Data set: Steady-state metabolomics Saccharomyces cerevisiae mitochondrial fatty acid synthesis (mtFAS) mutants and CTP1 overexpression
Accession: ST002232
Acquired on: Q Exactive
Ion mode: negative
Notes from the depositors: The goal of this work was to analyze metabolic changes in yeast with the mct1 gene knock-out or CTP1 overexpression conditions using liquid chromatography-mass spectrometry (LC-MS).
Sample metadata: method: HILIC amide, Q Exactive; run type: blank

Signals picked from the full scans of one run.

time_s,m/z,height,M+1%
592,194.974,1.3e6,6
592,123.902,1.2e6,-
592,275.011,1.1e6,-
592,146.939,1.1e6,-
592,180.973,9.7e5,-
592,190.929,8.9e5,-
592,203.940,8.6e5,10
592,132.868,7.5e5,-
592,174.956,7.0e5,-
592,114.020,6.6e5,-
592,552.279,6.2e5,-
594,109.041,1.5e6,-
594,83.025,1.3e6,-
594,145.052,9.7e5,8
594,157.052,7.6e5,-
594,110.036,1.1e6,5
595,100.934,1.6e6,-
595,114.937,6.9e5,-
596,132.868,6.1e5,-
598,158.976,8.7e5,-
599,119.035,5.9e5,-
599,217.997,9.7e5,-
599,113.927,6.2e5,-
599,135.971,6.0e5,-
600,99.926,9.1e5,-
600,116.921,1.4e6,8
600,552.279,8.2e5,-
600,481.242,2.2e6,-
600,174.956,7.6e5,-
601,220.991,1.8e6,18
601,171.971,6.5e5,-
601,101.934,6.3e5,-
602,201.981,2.0e6,-
602,482.245,5.9e5,-
604,116.921,1.2e6,-
612,106.041,9.8e5,-
618,111.000,1.1e6,-
621,111.000,1.2e6,-
622,100.934,3.0e6,-
623,588.898,7.0e5,-
624,95.917,9.6e5,-
625,110.036,1.0e6,-
625,83.025,9.3e5,-
625,132.057,6.9e5,-
625,194.974,6.9e5,-
625,120.057,5.8e5,-
625,111.000,1.2e6,-
626,95.917,1.0e6,-
626,132.057,6.9e5,-
626,120.057,6.5e5,-
626,130.041,6.4e5,-
627,100.934,3.3e6,-
627,111.000,1.7e6,-
627,174.983,1.3e6,-
628,130.041,2.5e6,-
628,120.057,2.3e6,-
628,132.057,2.2e6,-
628,131.037,1.7e6,-
628,145.052,1.5e6,-
628,157.052,1.5e6,-
628,171.068,1.5e6,-
628,121.052,1.4e6,-
628,134.036,1.3e6,8
628,118.041,1.2e6,-
628,159.068,1.0e6,-
628,147.068,9.8e5,-
628,116.026,9.7e5,-
628,91.030,9.5e5,-
628,148.052,9.3e5,-
628,107.037,9.1e5,-
628,133.052,8.7e5,-
628,89.015,8.6e5,-
628,144.057,8.4e5,-
628,122.036,8.0e5,-
628,105.046,7.9e5,-
628,163.063,7.8e5,-
628,186.079,6.8e5,-
628,198.079,6.6e5,-
628,175.063,6.5e5,-
628,172.063,6.3e5,-
628,119.025,6.0e5,-
628,136.052,5.8e5,-
629,83.025,7.0e5,-
629,110.036,8.6e5,-
630,95.917,1.6e6,-
630,110.036,1.1e6,-
630,130.041,3.0e6,-
630,120.057,2.7e6,-
630,132.057,2.3e6,-
630,131.037,1.8e6,-
630,157.052,1.7e6,-
630,171.068,1.7e6,-
630,145.052,1.6e6,-
630,121.052,1.4e6,-
630,134.036,1.2e6,-
630,118.041,1.1e6,-
630,159.068,1.1e6,-
630,91.030,9.8e5,-
630,144.057,9.2e5,-
630,133.052,9.0e5,-
630,147.068,8.9e5,-
630,148.052,8.6e5,-
630,116.026,8.4e5,-
630,105.046,8.0e5,-
630,186.079,7.7e5,-
630,198.079,7.4e5,-
630,172.063,7.2e5,-
630,146.073,7.2e5,-
630,175.063,5.9e5,-
632,107.045,3.2e6,-
632,194.974,2.6e6,-
632,171.068,2.6e6,-
632,121.052,2.3e6,-
632,134.036,2.2e6,-
632,148.052,2.2e6,7
632,107.037,2.2e6,-
632,275.011,2.1e6,-
632,133.052,1.9e6,-
632,147.068,1.7e6,-
632,124.052,1.4e6,-
632,95.025,1.2e6,-
632,196.972,1.2e6,-
632,107.025,1.2e6,-
632,175.063,1.1e6,-
632,146.073,1.0e6,-
632,96.057,9.5e5,-
632,277.009,9.3e5,-
632,121.041,9.0e5,-
632,133.041,8.2e5,12
632,160.052,8.2e5,-
632,119.025,8.1e5,-
632,210.079,7.4e5,-
632,82.041,7.1e5,-
632,191.058,6.7e5,-
632,177.078,6.7e5,-
632,161.084,6.5e5,-
632,134.073,6.5e5,-
632,81.046,6.4e5,-
632,157.052,2.7e6,-
632,131.037,2.4e6,-
632,91.030,2.4e6,-
632,118.041,2.3e6,-
632,92.026,2.0e6,-
632,159.068,1.9e6,-
632,105.046,1.4e6,-
632,136.052,1.4e6,-
632,163.063,1.4e6,-
632,116.026,1.4e6,-
632,144.057,1.3e6,-
632,186.079,1.2e6,-
632,150.068,1.2e6,-
632,172.063,1.2e6,-
632,198.079,1.1e6,-
632,123.057,1.0e6,-
632,173.083,9.2e5,-
632,89.015,8.9e5,-
632,146.036,8.6e5,-
632,162.068,8.6e5,-
632,161.047,7.8e5,-
632,183.068,7.5e5,-
632,189.078,7.4e5,-
632,187.063,7.1e5,-
632,149.047,7.0e5,-
632,173.047,7.0e5,-
632,185.083,6.7e5,-
632,156.057,6.5e5,-
632,184.063,6.5e5,-
632,142.041,6.0e5,-
632,213.090,5.8e5,-
632,122.036,1.6e6,-
632,93.010,1.2e6,-
632,120.021,1.0e6,-
632,82.030,9.6e5,-
634,83.025,3.4e6,-
634,145.052,3.2e6,-
634,157.052,2.5e6,-
634,171.068,2.2e6,-
634,194.974,2.1e6,-
634,118.041,2.1e6,-
634,91.030,2.0e6,-
634,121.052,1.9e6,-
634,159.068,1.8e6,-
634,107.037,1.8e6,-
634,148.052,1.7e6,-
634,275.011,1.6e6,-
634,147.068,1.6e6,-
634,133.052,1.6e6,-
634,124.052,1.3e6,-
634,136.052,1.3e6,-
634,163.063,1.2e6,-
634,144.057,1.2e6,-
634,107.025,1.1e6,-
634,105.046,1.1e6,-
634,172.063,1.0e6,-
634,196.972,9.9e5,-
634,175.063,9.5e5,-
634,123.057,9.2e5,-
634,150.068,8.9e5,-
634,96.057,8.8e5,-
634,173.083,8.6e5,-
